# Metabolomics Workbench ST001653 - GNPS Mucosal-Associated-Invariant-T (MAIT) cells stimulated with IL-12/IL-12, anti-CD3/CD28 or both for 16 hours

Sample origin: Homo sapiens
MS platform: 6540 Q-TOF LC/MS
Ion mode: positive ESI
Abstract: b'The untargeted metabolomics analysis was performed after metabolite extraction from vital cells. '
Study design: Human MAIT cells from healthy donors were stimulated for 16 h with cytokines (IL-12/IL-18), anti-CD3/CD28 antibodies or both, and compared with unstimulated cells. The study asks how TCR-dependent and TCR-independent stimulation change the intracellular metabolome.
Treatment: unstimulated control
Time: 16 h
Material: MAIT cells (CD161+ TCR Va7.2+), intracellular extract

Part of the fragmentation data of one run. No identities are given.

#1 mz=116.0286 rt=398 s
60.985  999
61.012  59
62.982  483
63.010  33
73.027  98
73.089  131
75.001  242
75.015  64
92.050  679
92.089  43

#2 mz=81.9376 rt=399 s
65.967  903
79.993  35
81.937  999

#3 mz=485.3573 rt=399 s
166.156  142
184.168  699
185.170  145
249.077  341
366.739  168
385.268  158
412.824  222
426.025  164
434.869  361
485.357  999

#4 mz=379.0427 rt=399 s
182.074  245
194.897  999
221.031  274
285.829  502
294.796  225
296.051  282
302.837  416
325.802  639
346.280  389
379.040  243

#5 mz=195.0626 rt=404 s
84.959  999
113.939  959
113.977  72
138.965  162
161.159  110

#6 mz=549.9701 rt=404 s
136.061  999
137.057  315
276.979  157
300.887  179
444.701  222
446.719  237
455.739  284
513.948  195
531.705  260
533.735  222

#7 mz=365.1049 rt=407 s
136.062  469
146.019  999
164.118  610
164.141  162
182.998  611
288.824  338
292.800  307
294.086  197
311.821  234
326.769  90

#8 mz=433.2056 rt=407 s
111.046  360
136.063  667
137.063  288
155.082  290
186.055  349
187.040  289
357.728  263
370.156  999
399.904  300
416.850  279

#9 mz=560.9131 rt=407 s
72.019  141
136.060  486
157.966  233
272.827  204
414.860  72
424.846  999
431.989  525
484.287  222
498.736  512
520.240  397

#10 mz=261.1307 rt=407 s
75.927  72
83.051  430
84.959  999
124.991  386
157.895  102
196.845  141
214.909  712
220.884  266
227.814  224
233.869  419

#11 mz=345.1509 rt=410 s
108.046  999
136.058  201
205.095  779
226.825  808
241.862  916
245.799  331
249.940  186
274.791  488
304.908  293
318.378  286

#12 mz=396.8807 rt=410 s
82.073  999
97.967  317
136.059  179
275.790  215
290.883  173
311.347  525
311.767  437
316.889  266
326.868  234
353.744  176

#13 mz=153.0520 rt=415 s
67.932  425
68.022  346
70.979  293
70.996  50
82.941  999
85.947  495
104.959  546
118.921  441
120.950  749
120.987  58

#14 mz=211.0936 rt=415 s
69.070  771
72.934  432
88.980  198
94.063  759
105.034  590
119.034  233
134.939  255
152.978  254
153.982  999
182.944  190

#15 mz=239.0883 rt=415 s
84.957  487
113.940  990
113.963  999
123.912  47
151.098  68
167.213  189
175.914  851
176.901  418
182.971  169

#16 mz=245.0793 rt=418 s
70.040  956
70.078  106
86.097  970
183.065  393
188.902  999
241.232  255

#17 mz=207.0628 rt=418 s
81.000  936
102.942  512
120.005  221
120.949  999
125.025  259
140.935  659
149.906  760
168.915  289
169.016  460
193.133  461

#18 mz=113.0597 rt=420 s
67.935  487
70.066  999
71.928  216
73.933  235
86.017  184

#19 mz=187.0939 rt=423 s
60.045  492
78.995  55
87.934  622
95.111  44
97.965  222
100.955  999
101.967  380
104.952  232
107.844  58
132.079  166

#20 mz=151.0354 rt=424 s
65.038  234
66.020  592
66.932  495
67.946  602
68.982  999
69.066  80
69.984  550
98.962  139
114.993  151
137.846  136

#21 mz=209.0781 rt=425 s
81.950  473
84.958  507
91.056  618
125.026  809
150.904  352
151.006  588
151.070  383
167.918  999
169.021  297
182.906  499

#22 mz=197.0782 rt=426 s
68.053  107
72.937  193
84.041  271
84.060  48
84.961  141
95.062  223
96.961  303
117.069  452
138.964  999

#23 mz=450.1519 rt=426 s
136.062  774
209.106  191
218.083  999
222.887  240
253.280  215
303.093  199
357.358  452
383.757  220
402.743  393
434.904  251

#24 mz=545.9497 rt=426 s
80.946  421
97.028  111
108.113  194
350.369  124
386.766  320
393.349  121
471.199  290
483.184  999
502.768  274
545.952  401

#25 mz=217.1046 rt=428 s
62.058  890
62.082  87
83.048  284
84.959  550
146.067  600
150.914  643
155.069  748
167.218  65
180.973  250
198.928  999

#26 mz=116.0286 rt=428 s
61.920  102
70.065  999
70.105  41
72.079  467
75.002  300
77.004  383
89.026  64

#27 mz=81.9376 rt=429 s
65.965  999
65.987  46
71.928  872
81.935  133

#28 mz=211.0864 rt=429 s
68.049  358
80.048  277
84.960  668
93.033  807
122.969  526
140.935  668
169.908  999
172.861  816
172.915  165
194.846  458

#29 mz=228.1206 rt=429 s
74.937  512
84.906  125
84.960  999
84.996  79
85.052  152
116.069  240
156.888  634
156.939  41
210.876  79

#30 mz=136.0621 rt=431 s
74.999  579
78.884  106
78.949  661
80.045  245
81.936  943
81.966  62
93.047  999
118.920  512
121.087  548
136.059  541
